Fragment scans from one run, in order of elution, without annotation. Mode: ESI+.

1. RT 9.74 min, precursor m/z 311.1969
ms2 <- data.frame(mz = c(136.975, 156.021, 181.158, 207.104, 212.053, 224.912, 228.852, 253.192, 258.857, 261.766, 262.136, 264.206, 264.918, 268.992, 275.161, 281.118, 290.136, 308.748, 309.132, 309.180, 309.202, 309.230, 309.272, 311.199),
  I = c(21, 25, 13, 17, 21, 19, 20, 16, 11, 13, 17, 10, 14, 20, 15, 16, 21, 12, 20, 20, 28, 13, 10, 100))

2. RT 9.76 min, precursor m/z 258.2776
ms2 <- data.frame(mz = c(93.069, 102.127, 105.034, 133.014, 170.108, 185.125, 197.908, 203.142, 210.994, 221.026, 227.121, 237.133, 256.260, 256.297, 258.279),
  I = c(7, 5, 7, 7, 12, 7, 9, 10, 9, 10, 12, 10, 6, 30, 100))

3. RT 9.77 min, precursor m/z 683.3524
ms2 <- data.frame(mz = c(135.002, 311.949, 314.206, 327.242, 340.266, 341.209, 342.212, 343.210, 347.036, 365.134, 366.136, 367.128, 394.330, 420.849, 453.352, 481.930, 485.524, 509.138, 520.232, 538.889, 539.199, 547.494, 549.008, 570.321, 643.165, 644.021, 655.275, 657.472),
  I = c(7, 6, 5, 6, 7, 100, 29, 6, 6, 47, 5, 10, 7, 7, 8, 5, 6, 7, 5, 6, 8, 7, 6, 6, 8, 8, 10, 6))

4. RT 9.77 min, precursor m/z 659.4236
ms2 <- data.frame(mz = c(173.077, 282.134, 341.208, 342.213, 343.206, 367.143, 371.162, 395.410, 442.896, 454.981, 461.867, 480.503, 510.230, 512.886, 521.226, 557.164, 558.158, 575.170, 598.036, 599.892, 600.013, 602.029, 616.179, 617.175, 618.173, 621.005, 624.671, 657.156),
  I = c(10, 10, 100, 34, 8, 9, 11, 10, 10, 12, 9, 9, 8, 12, 9, 22, 11, 8, 9, 15, 10, 9, 29, 26, 10, 10, 9, 9))

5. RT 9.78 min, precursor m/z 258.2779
ms2 <- data.frame(mz = c(121.094, 144.992, 146.104, 153.977, 155.974, 159.102, 163.034, 173.098, 173.153, 177.997, 188.993, 190.921, 197.077, 214.923, 215.919, 216.900, 219.995, 238.948, 240.281, 241.152, 256.299, 258.277),
  I = c(7, 7, 7, 14, 12, 13, 13, 11, 14, 12, 10, 8, 11, 13, 10, 7, 7, 9, 10, 9, 34, 100))

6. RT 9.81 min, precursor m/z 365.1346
ms2 <- data.frame(mz = c(98.974, 125.131, 214.920, 215.058, 224.940, 226.959, 238.960, 249.893, 288.230, 301.970, 305.014, 305.236, 309.174, 309.209, 318.042, 323.245, 324.197, 325.172, 325.210, 326.171, 327.049, 327.227, 331.085, 331.259, 350.299, 363.209, 363.271, 365.135),
  I = c(4, 4, 5, 3, 4, 5, 5, 5, 4, 4, 4, 8, 4, 3, 3, 5, 3, 4, 9, 4, 5, 13, 4, 4, 4, 3, 3, 100))

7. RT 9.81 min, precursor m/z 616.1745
ms2 <- data.frame(mz = c(120.956, 252.034, 280.135, 283.221, 298.194, 313.219, 315.233, 317.212, 327.228, 328.840, 329.237, 339.169, 348.874, 350.969, 361.850, 371.964, 424.142, 491.943, 517.847, 520.817, 533.911, 555.174, 557.163, 558.166, 562.429, 572.152, 614.190, 616.172),
  I = c(8, 11, 8, 9, 12, 11, 9, 8, 34, 9, 10, 8, 8, 11, 8, 11, 8, 9, 9, 9, 8, 8, 25, 37, 11, 10, 10, 100))

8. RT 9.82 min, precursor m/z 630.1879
ms2 <- data.frame(mz = c(266.924, 287.160, 320.944, 325.190, 325.213, 327.182, 327.228, 328.228, 338.111, 340.916, 341.207, 344.217, 365.128, 366.137, 367.998, 373.227, 397.161, 418.045, 423.130, 446.867, 459.816, 516.756, 553.592, 557.150, 558.161, 565.843, 571.180, 630.191),
  I = c(10, 10, 11, 17, 21, 15, 100, 28, 12, 10, 11, 9, 10, 9, 12, 10, 10, 9, 12, 10, 10, 9, 9, 12, 9, 12, 16, 24))

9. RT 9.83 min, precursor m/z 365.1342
ms2 <- data.frame(mz = c(105.038, 135.111, 139.152, 160.919, 193.122, 214.918, 215.978, 223.061, 243.094, 243.830, 261.035, 262.897, 265.900, 315.074, 323.195, 324.229, 325.216, 327.229, 328.919, 330.307, 333.285, 335.230, 342.170, 347.247, 349.268, 355.079, 363.167, 365.136),
  I = c(9, 8, 6, 7, 6, 6, 7, 7, 6, 7, 6, 6, 5, 7, 7, 6, 24, 22, 5, 5, 6, 7, 7, 6, 6, 8, 6, 100))

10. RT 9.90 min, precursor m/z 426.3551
ms2 <- data.frame(mz = c(177.109, 193.961, 195.920, 211.978, 247.242, 257.220, 274.798, 279.070, 306.855, 309.279, 330.922, 338.052, 347.878, 352.138, 359.235, 376.020, 382.972, 383.217, 384.898, 387.237, 387.397, 393.185, 397.197, 397.954, 401.221, 405.197, 424.269, 426.356),
  I = c(6, 5, 5, 5, 7, 6, 7, 5, 5, 5, 6, 7, 6, 5, 8, 5, 5, 5, 6, 9, 8, 5, 5, 5, 7, 7, 8, 100))

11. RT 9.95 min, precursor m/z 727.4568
ms2 <- data.frame(mz = c(187.058, 189.954, 216.019, 262.981, 274.867, 282.993, 287.201, 423.188, 425.923, 435.804, 451.270, 453.912, 504.984, 507.393, 533.015, 589.554, 593.848, 604.854, 614.841, 616.184, 619.444, 630.369, 660.814, 661.484, 722.969, 723.895, 725.287, 727.458),
  I = c(6, 7, 8, 7, 8, 7, 8, 8, 8, 8, 9, 8, 8, 10, 10, 9, 9, 9, 7, 7, 13, 7, 8, 9, 9, 8, 7, 100))

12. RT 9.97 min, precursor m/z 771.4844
ms2 <- data.frame(mz = c(172.058, 184.070, 301.145, 383.264, 454.773, 491.318, 492.831, 510.262, 510.793, 521.181, 573.935, 590.864, 595.163, 620.822, 663.036, 664.021, 688.354, 690.826, 691.726, 693.029, 705.920, 731.518, 767.366, 767.994, 768.518, 768.563, 769.854, 771.487),
  I = c(7, 10, 10, 7, 8, 8, 6, 7, 9, 10, 10, 7, 6, 7, 7, 7, 8, 8, 10, 7, 9, 9, 9, 8, 6, 8, 7, 100))

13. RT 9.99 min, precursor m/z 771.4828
ms2 <- data.frame(mz = c(135.002, 142.069, 261.972, 331.146, 333.134, 345.233, 398.332, 470.901, 523.282, 532.955, 558.920, 581.814, 592.898, 600.452, 602.024, 606.039, 611.401, 622.012, 630.179, 632.875, 645.798, 676.391, 679.438, 683.964, 698.005, 708.274, 742.166, 771.485),
  I = c(7, 11, 5, 6, 6, 7, 6, 6, 7, 6, 8, 5, 5, 8, 6, 8, 7, 7, 5, 6, 7, 6, 7, 7, 5, 6, 9, 100))

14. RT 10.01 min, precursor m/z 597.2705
ms2 <- data.frame(mz = c(203.942, 221.980, 230.928, 298.122, 317.116, 323.201, 325.219, 327.223, 357.927, 363.142, 376.777, 401.163, 417.890, 470.905, 477.445, 495.436, 508.259, 522.217, 523.223, 529.987, 548.234, 548.304, 567.222, 568.219, 582.241, 595.382, 595.707, 597.264),
  I = c(10, 9, 9, 10, 9, 9, 9, 29, 9, 14, 10, 11, 12, 13, 9, 15, 9, 12, 10, 10, 11, 14, 27, 12, 9, 100, 9, 17))

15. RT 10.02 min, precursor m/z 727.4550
ms2 <- data.frame(mz = c(107.966, 199.173, 232.097, 287.157, 308.279, 324.946, 339.199, 382.345, 393.216, 396.899, 412.092, 420.200, 422.267, 465.205, 498.915, 505.015, 583.418, 607.549, 613.825, 635.035, 641.326, 642.333, 644.023, 662.145, 662.780, 719.644, 725.609, 727.459),
  I = c(3, 5, 4, 6, 3, 3, 4, 4, 4, 5, 3, 4, 4, 6, 3, 5, 3, 5, 5, 4, 4, 3, 3, 4, 4, 5, 4, 100))

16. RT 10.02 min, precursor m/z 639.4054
ms2 <- data.frame(mz = c(185.076, 193.886, 241.103, 260.949, 281.172, 289.123, 323.202, 327.229, 329.190, 337.111, 337.200, 338.108, 341.203, 366.145, 547.335, 570.164, 574.588, 580.355, 581.540, 584.322, 584.452, 617.197, 622.027, 622.712, 625.417, 628.670, 631.184, 639.406),
  I = c(8, 8, 7, 8, 7, 11, 9, 17, 7, 10, 7, 8, 7, 10, 7, 8, 8, 11, 12, 9, 7, 8, 7, 8, 8, 8, 9, 100))

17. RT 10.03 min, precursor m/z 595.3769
ms2 <- data.frame(mz = c(127.037, 160.990, 170.092, 183.094, 192.948, 199.004, 200.095, 243.116, 248.969, 293.181, 325.211, 327.228, 328.232, 328.833, 329.230, 348.874, 369.871, 382.232, 408.907, 413.467, 503.094, 511.229, 524.293, 548.290, 574.874, 579.378, 582.227, 595.381),
  I = c(11, 9, 8, 8, 9, 8, 9, 8, 8, 11, 8, 27, 16, 11, 8, 8, 8, 10, 8, 10, 8, 9, 8, 13, 9, 8, 8, 100))

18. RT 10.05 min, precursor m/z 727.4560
ms2 <- data.frame(mz = c(184.073, 304.906, 327.226, 353.079, 359.835, 393.126, 399.095, 419.275, 420.184, 422.279, 430.907, 449.669, 458.857, 479.243, 532.147, 553.869, 577.784, 602.038, 614.126, 630.899, 639.149, 641.343, 665.108, 673.020, 699.836, 719.831, 725.529, 727.462),
  I = c(6, 4, 6, 5, 5, 5, 7, 4, 6, 6, 5, 4, 4, 5, 4, 5, 5, 5, 6, 5, 5, 5, 6, 5, 5, 4, 6, 100))

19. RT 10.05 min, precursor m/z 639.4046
ms2 <- data.frame(mz = c(245.936, 259.289, 287.747, 311.924, 325.216, 327.228, 331.241, 334.283, 335.168, 337.106, 337.195, 337.262, 341.210, 352.945, 379.199, 381.210, 415.903, 446.888, 455.801, 470.854, 489.994, 513.269, 554.145, 583.933, 598.201, 607.805, 623.155, 639.407),
  I = c(3, 3, 4, 3, 3, 15, 4, 3, 3, 7, 5, 3, 4, 5, 4, 3, 5, 3, 4, 3, 4, 3, 3, 4, 4, 3, 3, 100))

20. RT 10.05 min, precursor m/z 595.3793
ms2 <- data.frame(mz = c(143.940, 235.145, 245.097, 251.235, 271.092, 287.143, 291.220, 293.212, 327.229, 331.168, 339.206, 343.195, 346.847, 347.170, 358.052, 365.129, 366.789, 367.227, 399.111, 407.198, 424.847, 426.687, 459.018, 509.273, 556.950, 593.320, 593.373, 595.381),
  I = c(6, 7, 4, 5, 6, 5, 7, 5, 17, 5, 5, 4, 4, 5, 5, 5, 5, 5, 6, 5, 6, 6, 6, 5, 5, 6, 7, 100))

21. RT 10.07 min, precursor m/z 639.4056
ms2 <- data.frame(mz = c(183.100, 184.076, 185.063, 189.097, 230.115, 304.139, 323.205, 325.212, 326.229, 327.232, 328.198, 328.233, 331.175, 337.113, 339.191, 353.263, 361.203, 365.132, 370.901, 391.194, 448.893, 508.847, 553.300, 565.162, 609.813, 624.870, 637.354, 639.406),
  I = c(3, 3, 3, 3, 3, 3, 3, 2, 3, 10, 2, 3, 3, 4, 5, 2, 2, 3, 3, 5, 3, 3, 3, 2, 3, 2, 2, 100))

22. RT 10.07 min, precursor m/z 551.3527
ms2 <- data.frame(mz = c(111.038, 156.075, 171.064, 184.105, 188.061, 199.097, 218.074, 219.824, 224.126, 246.126, 250.170, 271.148, 287.145, 302.925, 303.129, 327.229, 328.227, 332.825, 344.246, 356.198, 389.849, 396.887, 465.098, 465.229, 485.485, 521.800, 534.588, 551.353),
  I = c(6, 7, 7, 8, 5, 6, 7, 5, 7, 6, 6, 6, 5, 5, 10, 8, 6, 6, 5, 7, 5, 5, 5, 9, 6, 6, 7, 100))

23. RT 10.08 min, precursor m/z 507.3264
ms2 <- data.frame(mz = c(155.066, 179.074, 184.116, 185.109, 226.816, 232.085, 271.154, 285.823, 312.293, 327.228, 367.328, 370.832, 382.960, 412.958, 413.237, 416.821, 427.855, 430.891, 440.290, 453.878, 456.370, 464.789, 469.921, 479.674, 482.048, 504.311, 505.293, 507.332),
  I = c(19, 18, 14, 15, 17, 12, 14, 12, 18, 40, 17, 12, 14, 12, 13, 13, 17, 14, 21, 14, 13, 16, 13, 15, 16, 21, 13, 100))

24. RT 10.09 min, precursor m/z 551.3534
ms2 <- data.frame(mz = c(130.086, 183.086, 185.076, 199.092, 218.077, 233.081, 234.944, 244.122, 287.140, 321.672, 327.227, 330.908, 333.992, 343.818, 352.911, 361.139, 383.221, 425.209, 448.147, 449.905, 466.898, 467.250, 480.276, 504.287, 506.000, 508.142, 523.920, 551.354),
  I = c(7, 8, 5, 8, 6, 8, 7, 7, 5, 7, 5, 7, 6, 6, 6, 5, 5, 5, 8, 5, 5, 7, 6, 6, 7, 7, 6, 100))

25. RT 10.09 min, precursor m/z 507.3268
ms2 <- data.frame(mz = c(137.012, 141.056, 155.068, 161.992, 171.061, 195.113, 223.096, 227.121, 236.913, 260.130, 265.271, 300.923, 313.219, 327.231, 341.872, 342.870, 366.057, 381.175, 382.275, 418.216, 420.070, 423.835, 425.910, 445.412, 461.914, 465.815, 478.215, 507.325),
  I = c(12, 23, 9, 9, 22, 11, 9, 10, 9, 8, 12, 10, 12, 8, 10, 8, 10, 9, 10, 11, 8, 9, 10, 10, 11, 8, 8, 100))

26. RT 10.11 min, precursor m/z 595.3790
ms2 <- data.frame(mz = c(142.052, 155.068, 156.074, 170.090, 172.065, 184.111, 215.088, 216.098, 225.914, 243.125, 327.226, 342.222, 390.152, 405.221, 413.402, 415.931, 469.234, 477.823, 478.903, 508.838, 511.868, 531.995, 534.012, 547.251, 567.245, 584.433, 592.428, 595.382),
  I = c(2, 2, 2, 2, 3, 3, 2, 2, 2, 2, 2, 2, 3, 2, 3, 2, 3, 3, 3, 3, 3, 3, 2, 3, 3, 2, 3, 100))

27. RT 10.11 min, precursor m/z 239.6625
ms2 <- data.frame(mz = c(106.072, 121.101, 127.895, 140.031, 146.954, 154.108, 157.904, 165.105, 165.985, 166.062, 167.071, 171.109, 174.077, 180.082, 181.085, 190.113, 193.952, 196.094, 197.010, 204.116, 207.118, 215.946, 218.133, 225.143, 226.145, 229.015),
  I = c(20, 16, 25, 17, 18, 18, 20, 41, 18, 16, 16, 17, 19, 20, 19, 17, 22, 20, 14, 21, 22, 18, 44, 100, 18, 15))

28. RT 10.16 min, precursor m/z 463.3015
ms2 <- data.frame(mz = c(140.069, 155.071, 173.079, 181.863, 199.091, 208.969, 222.897, 261.891, 282.826, 282.970, 290.034, 319.100, 320.876, 327.225, 337.150, 348.847, 363.852, 371.100, 377.182, 378.205, 396.185, 397.902, 420.183, 420.355, 421.997, 422.189, 429.858, 463.302),
  I = c(6, 5, 5, 5, 6, 6, 5, 5, 7, 6, 6, 5, 5, 6, 5, 5, 6, 5, 11, 5, 5, 5, 5, 6, 6, 6, 5, 100))

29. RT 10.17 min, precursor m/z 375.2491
ms2 <- data.frame(mz = c(98.982, 151.055, 167.924, 201.929, 213.938, 221.926, 225.041, 230.925, 238.905, 242.062, 245.072, 255.114, 256.757, 256.917, 268.871, 311.197, 312.909, 313.198, 316.121, 322.958, 328.955, 330.922, 331.222, 332.223, 335.182, 337.189, 355.991, 375.251),
  I = c(14, 12, 13, 8, 19, 8, 11, 12, 11, 19, 13, 8, 8, 14, 12, 16, 8, 10, 8, 15, 13, 15, 12, 10, 11, 15, 12, 100))

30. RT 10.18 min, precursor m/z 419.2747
ms2 <- data.frame(mz = c(136.933, 138.894, 171.059, 186.919, 208.975, 247.001, 282.846, 293.137, 309.066, 318.905, 322.065, 332.712, 334.163, 336.163, 343.202, 357.227, 359.243, 363.146, 374.143, 375.264, 384.137, 384.375, 397.228, 403.144, 410.942, 413.050, 416.776, 419.278),
  I = c(7, 5, 5, 5, 6, 6, 5, 8, 8, 5, 5, 7, 11, 6, 7, 5, 5, 5, 6, 7, 6, 5, 5, 6, 5, 7, 6, 100))

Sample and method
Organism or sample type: Streptococcus vestibularis
MS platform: maXis
Material: biofilm extract
Study: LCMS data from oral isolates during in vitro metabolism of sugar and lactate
